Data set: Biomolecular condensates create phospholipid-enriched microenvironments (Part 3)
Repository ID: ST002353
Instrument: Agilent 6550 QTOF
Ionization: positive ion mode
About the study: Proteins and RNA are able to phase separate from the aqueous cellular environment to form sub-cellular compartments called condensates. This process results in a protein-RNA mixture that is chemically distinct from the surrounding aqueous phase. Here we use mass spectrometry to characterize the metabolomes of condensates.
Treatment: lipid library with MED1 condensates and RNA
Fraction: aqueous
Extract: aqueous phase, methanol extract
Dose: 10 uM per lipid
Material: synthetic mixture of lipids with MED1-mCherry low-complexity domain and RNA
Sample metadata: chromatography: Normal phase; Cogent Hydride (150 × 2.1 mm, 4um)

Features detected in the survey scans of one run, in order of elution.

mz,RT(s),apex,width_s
410.372,99,2.0e4,13
364.284,99,1.7e4,7
285.241,99,1.6e4,7
283.060,99,1.6e4,5
225.148,99,1.4e4,8
344.242,99,1.4e4,4
169.086,99,1.4e4,7
323.185,99,1.4e4,6
342.227,99,1.4e4,7
254.140,99,1.3e4,6
292.224,99,1.3e4,5
341.270,99,1.2e4,5
298.201,99,1.2e4,7
256.192,99,1.2e4,6
346.265,99,1.2e4,6
197.155,99,1.2e4,4
149.059,99,1.1e4,4
153.091,99,1.1e4,7
222.120,99,1.1e4,5
259.157,99,1.1e4,4
270.209,99,1.0e4,4
328.286,99,1.0e4,5
302.233,99,9.8e3,5
251.199,99,9.8e3,5
281.175,99,9.6e3,6
332.242,99,9.3e3,4
488.360,100,3.2e4,4
396.331,100,3.0e4,4
428.383,100,2.9e4,9
316.284,100,2.3e4,5
97.065,100,1.9e4,34
89.070,100,1.5e4,8
358.295,100,1.3e4,6
121.101,100,1.3e4,7
232.155,100,1.1e4,4
337.061,100,1.1e4,5
300.218,100,9.6e3,4
369.257,100,8.6e3,5
151.024,101,3.5e4,5
487.360,101,3.4e4,5
242.176,101,2.7e4,16
42.032,101,1.7e4,4
309.206,101,1.5e4,10
100.075,102,2.2e4,9
402.321,102,2.0e4,12
473.264,102,1.0e4,4
445.382,103,1.7e4,12
335.221,103,1.5e4,7
396.394,104,2.4e4,11
224.165,104,1.9e4,19
577.084,104,1.7e4,4
310.310,105,2.6e4,6
943.420,105,2.3e4,11
500.379,105,2.2e4,4
721.506,105,1.3e4,48
903.397,107,3.0e4,17
716.551,109,2.4e4,4
296.105,109,2.2e4,54
253.215,111,2.2e4,40
301.208,111,1.3e4,33
314.095,112,1.9e4,49
384.040,112,1.2e4,9
217.110,113,1.2e4,22
688.520,114,2.9e4,9
307.113,114,2.5e4,30
371.075,114,1.8e4,14
766.531,114,1.7e4,5
655.145,114,1.3e4,8
145.098,114,1.1e4,9
775.594,115,2.8e4,44
271.226,115,2.8e4,39
285.242,115,2.8e4,43
292.114,115,2.7e4,34
237.221,115,2.1e4,43
149.059,115,2.1e4,35
279.231,115,1.9e4,46
300.093,115,1.9e4,11
349.346,115,1.7e4,41
335.231,115,1.6e4,47
322.315,115,1.5e4,27
933.147,115,1.5e4,5
161.096,115,1.4e4,32
277.249,115,1.4e4,27
259.157,115,1.4e4,45
374.291,115,1.4e4,35
616.486,115,1.3e4,28
203.106,115,1.3e4,27
355.255,115,1.2e4,21
449.364,115,1.1e4,7
778.134,115,1.0e4,4
241.215,116,2.9e4,39
291.261,116,2.1e4,42
370.224,116,2.0e4,4
131.082,116,1.9e4,23
225.148,116,1.8e4,37
287.224,116,1.8e4,25
274.202,116,1.5e4,32
199.096,116,1.0e4,19
200.129,116,1.0e4,20
287.194,117,2.9e4,18
237.184,117,1.9e4,28
301.239,117,1.7e4,36
329.095,117,1.4e4,25
327.078,117,1.2e4,20
249.221,117,1.2e4,29
572.462,117,1.1e4,6
381.336,117,1.1e4,25
269.247,118,3.3e4,42
255.231,118,3.0e4,44
223.205,118,2.7e4,44
370.258,118,2.5e4,47
307.299,118,2.4e4,25
279.160,118,2.4e4,30
243.159,118,2.0e4,37
329.270,118,1.7e4,32
433.241,118,1.6e4,29
121.051,118,1.6e4,41
111.044,118,1.5e4,29
357.300,118,1.5e4,12
167.106,118,1.5e4,36
247.093,118,1.4e4,49
243.196,118,1.4e4,36
473.265,118,1.4e4,41
216.121,118,1.4e4,11
288.213,118,1.4e4,13
185.117,118,1.2e4,30
338.233,118,1.2e4,13
137.096,118,1.2e4,24
331.227,118,1.1e4,6
165.091,118,1.1e4,31
402.321,118,1.1e4,26
256.230,118,1.1e4,11
335.330,119,3.2e4,38
283.263,119,3.0e4,43
299.222,119,2.3e4,46
239.163,119,2.2e4,55
195.137,119,2.1e4,55
311.295,119,2.1e4,40
313.159,119,2.1e4,22
332.184,119,2.1e4,13
213.184,119,2.0e4,48
229.144,119,1.9e4,34
583.414,119,1.8e4,42
300.257,119,1.7e4,45
183.101,119,1.7e4,47
181.122,119,1.7e4,34
342.303,119,1.7e4,44
211.133,119,1.7e4,37
339.289,119,1.6e4,41
325.309,119,1.6e4,43
265.182,119,1.6e4,31
254.212,119,1.6e4,22
358.297,119,1.4e4,39
363.362,119,1.4e4,33
392.287,119,1.4e4,35
296.206,119,1.4e4,28
239.199,119,1.3e4,39
281.209,119,1.1e4,15
634.451,119,9.8e3,15
275.257,119,9.7e3,14
297.278,120,2.8e4,43
833.640,120,2.5e4,16
260.183,120,2.5e4,39
213.149,120,2.5e4,43
257.176,120,2.4e4,38
271.191,120,2.4e4,41
239.156,120,2.2e4,9
569.435,120,2.2e4,38
328.211,120,2.1e4,44
342.227,120,2.1e4,33
266.174,120,2.0e4,24
89.070,120,2.0e4,31
246.172,120,1.8e4,11
286.240,120,1.8e4,40
267.160,120,1.7e4,28
199.134,120,1.6e4,29
346.259,120,1.6e4,37
369.256,120,1.5e4,42
332.242,120,1.4e4,32
272.188,120,1.4e4,27
493.392,120,1.4e4,12
281.175,120,1.2e4,27
227.127,120,1.1e4,22
463.353,120,1.1e4,5
202.144,120,1.1e4,25
384.349,120,1.1e4,35
235.131,120,1.1e4,25
270.247,120,1.0e4,13
255.194,121,3.5e4,38
241.182,121,3.3e4,41
89.034,121,3.3e4,59
285.207,121,2.7e4,43
255.160,121,2.4e4,29
267.195,121,2.3e4,38
298.202,121,1.5e4,39
383.351,121,1.5e4,42
824.618,121,1.4e4,39
360.274,121,1.4e4,35
253.179,121,1.4e4,33
225.185,121,1.3e4,35
